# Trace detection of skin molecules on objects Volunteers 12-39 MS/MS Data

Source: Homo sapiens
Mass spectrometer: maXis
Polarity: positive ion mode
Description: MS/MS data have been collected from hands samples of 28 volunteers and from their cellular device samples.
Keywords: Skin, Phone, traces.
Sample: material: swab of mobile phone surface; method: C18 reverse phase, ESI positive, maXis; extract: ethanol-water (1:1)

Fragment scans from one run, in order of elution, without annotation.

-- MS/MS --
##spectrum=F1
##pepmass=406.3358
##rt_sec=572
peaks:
[170.155,31]
[171.124,31]
[209.179,28]
[226.948,37]
[236.159,26]
[263.807,35]
[273.113,31]
[288.922,32]
[352.219,42]
[358.324,25]
[360.324,169]
[361.327,35]
[361.380,31]
[375.110,28]
[376.328,25]
[389.951,40]
[395.666,30]
[401.697,35]
[402.722,29]
[403.249,31]
[404.281,26]
[406.331,999]

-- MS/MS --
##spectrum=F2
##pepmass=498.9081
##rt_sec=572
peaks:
[90.975,82]
[158.840,123]
[158.962,155]
[159.975,113]
[162.944,90]
[225.005,80]
[226.951,999]
[226.996,78]
[252.883,72]
[270.258,68]
[294.942,121]
[311.196,70]
[316.006,86]
[333.140,76]
[362.925,364]
[429.385,76]
[430.919,153]
[432.919,100]
[496.256,94]
[497.253,70]
[497.351,74]
[497.404,80]

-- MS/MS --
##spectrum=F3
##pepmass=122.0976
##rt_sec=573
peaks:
[103.955,368]
[122.097,999]

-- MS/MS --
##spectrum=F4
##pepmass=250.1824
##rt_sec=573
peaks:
[193.084,999]
[199.167,885]

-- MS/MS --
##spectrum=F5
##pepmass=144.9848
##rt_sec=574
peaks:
[103.955,160]
[121.967,723]
[123.964,58]
[131.963,250]
[133.961,48]
[144.982,999]

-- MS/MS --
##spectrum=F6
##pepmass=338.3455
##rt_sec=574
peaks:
[99.055,375]
[123.115,295]
[125.042,127]
[125.133,295]
[135.122,288]
[156.140,201]
[158.955,174]
[211.114,329]
[217.072,288]
[226.981,208]
[252.178,201]
[254.752,228]
[275.184,268]
[297.243,241]
[298.142,288]
[338.343,999]

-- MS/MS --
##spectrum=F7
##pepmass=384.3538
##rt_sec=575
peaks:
[95.090,195]
[97.104,297]
[129.916,156]
[135.115,190]
[156.147,219]
[161.882,141]
[170.067,122]
[170.150,229]
[186.200,180]
[218.928,175]
[226.205,249]
[236.862,151]
[254.254,180]
[280.310,151]
[303.304,234]
[321.314,136]
[338.342,999]
[338.376,380]
[339.340,151]
[340.336,185]
[348.310,127]
[382.400,146]

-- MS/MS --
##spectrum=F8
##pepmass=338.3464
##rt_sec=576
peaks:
[90.972,745]
[135.004,762]
[135.114,576]
[200.865,559]
[240.246,660]
[268.860,779]
[270.316,728]
[307.857,999]
[321.156,830]
[336.207,609]

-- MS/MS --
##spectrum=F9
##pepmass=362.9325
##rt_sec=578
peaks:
[90.974,289]
[90.992,65]
[118.997,80]
[158.967,406]
[158.993,45]
[159.967,63]
[226.952,999]
[227.961,91]
[228.952,60]
[245.951,60]
[246.803,45]
[261.023,54]
[265.197,71]
[303.144,76]
[325.134,55]
[333.801,67]
[360.325,46]
[361.148,85]
[361.204,70]

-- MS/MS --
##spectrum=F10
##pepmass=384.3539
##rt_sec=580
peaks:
[109.101,253]
[111.081,404]
[123.117,294]
[124.123,267]
[125.097,417]
[135.115,226]
[137.138,260]
[140.139,301]
[142.114,294]
[163.152,335]
[168.112,390]
[195.168,335]
[198.194,486]
[205.195,280]
[226.205,226]
[280.114,363]
[295.185,240]
[303.300,363]
[318.943,349]
[321.318,226]
[338.339,944]
[339.347,999]

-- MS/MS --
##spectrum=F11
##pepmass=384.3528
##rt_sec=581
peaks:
[97.066,102]
[97.105,128]
[123.115,131]
[130.166,112]
[140.151,128]
[149.136,131]
[155.029,139]
[198.188,112]
[215.024,112]
[237.215,120]
[240.228,107]
[250.180,150]
[299.307,147]
[303.318,118]
[317.018,110]
[321.304,104]
[338.339,999]
[339.338,227]
[339.391,118]
[341.207,102]
[382.291,118]
[382.343,110]

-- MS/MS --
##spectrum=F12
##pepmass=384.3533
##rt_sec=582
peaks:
[100.078,294]
[111.115,337]
[113.092,264]
[116.050,276]
[123.115,300]
[124.117,257]
[135.046,325]
[137.136,221]
[149.126,313]
[191.186,245]
[254.245,264]
[265.247,245]
[303.887,215]
[321.321,215]
[338.257,276]
[338.347,999]
[339.353,815]
[340.338,245]
[341.175,233]
[348.141,221]
[382.142,251]
[382.340,215]

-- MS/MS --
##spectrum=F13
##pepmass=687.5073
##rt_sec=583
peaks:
[158.967,362]
[185.133,398]
[214.155,760]
[226.954,594]
[243.185,398]
[244.166,456]
[272.210,362]
[289.234,348]
[294.947,391]
[301.230,384]
[305.147,369]
[389.261,333]
[416.264,405]
[434.896,500]
[643.583,355]
[644.123,420]
[653.941,391]
[673.465,348]
[685.137,405]
[685.355,355]
[685.434,803]
[685.526,999]

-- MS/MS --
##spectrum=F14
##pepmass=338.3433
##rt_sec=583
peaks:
[90.982,441]
[97.065,395]
[115.018,256]
[163.145,426]
[211.247,380]
[239.244,263]
[268.854,108]
[295.323,287]
[303.301,155]
[338.338,999]

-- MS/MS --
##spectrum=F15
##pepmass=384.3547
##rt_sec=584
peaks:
[91.052,255]
[109.095,302]
[111.081,389]
[113.098,369]
[123.115,389]
[128.107,282]
[139.132,295]
[142.122,268]
[156.039,309]
[181.158,255]
[239.241,355]
[251.179,248]
[273.173,322]
[279.274,409]
[303.311,691]
[323.310,268]
[338.345,999]
[338.401,309]
[339.346,603]
[340.342,282]
[341.186,275]
[342.212,268]

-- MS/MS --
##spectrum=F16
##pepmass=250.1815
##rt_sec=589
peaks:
[237.965,240]
[250.181,999]

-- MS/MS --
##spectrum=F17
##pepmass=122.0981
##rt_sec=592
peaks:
[103.956,254]
[104.957,114]
[109.115,135]
[122.098,999]

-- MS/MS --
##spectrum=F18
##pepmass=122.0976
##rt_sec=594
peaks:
[83.891,94]
[103.957,109]
[107.070,109]
[122.095,999]

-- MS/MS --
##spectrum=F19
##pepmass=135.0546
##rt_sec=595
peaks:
[86.854,367]
[124.081,563]
[135.053,999]

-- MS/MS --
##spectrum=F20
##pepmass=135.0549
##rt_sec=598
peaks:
[128.702,999]
[135.053,877]

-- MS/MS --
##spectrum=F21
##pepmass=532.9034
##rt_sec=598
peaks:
[90.978,190]
[158.962,813]
[162.934,252]
[172.119,140]
[226.238,239]
[226.952,999]
[227.956,223]
[242.917,140]
[263.120,128]
[286.356,153]
[306.171,190]
[308.211,145]
[362.924,120]
[366.928,206]
[430.907,132]
[430.940,153]
[461.402,140]
[494.906,132]
[498.922,161]
[512.287,223]
[529.460,161]
[531.370,132]

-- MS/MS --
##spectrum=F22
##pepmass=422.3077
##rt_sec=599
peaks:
[106.951,426]
[181.093,564]
[182.090,139]
[220.935,999]
[226.953,370]
[272.952,268]
[288.004,351]
[288.921,833]
[289.190,102]
[292.027,287]
[295.200,500]
[349.306,472]
[355.901,444]
[375.137,278]
[376.324,296]
[403.158,361]
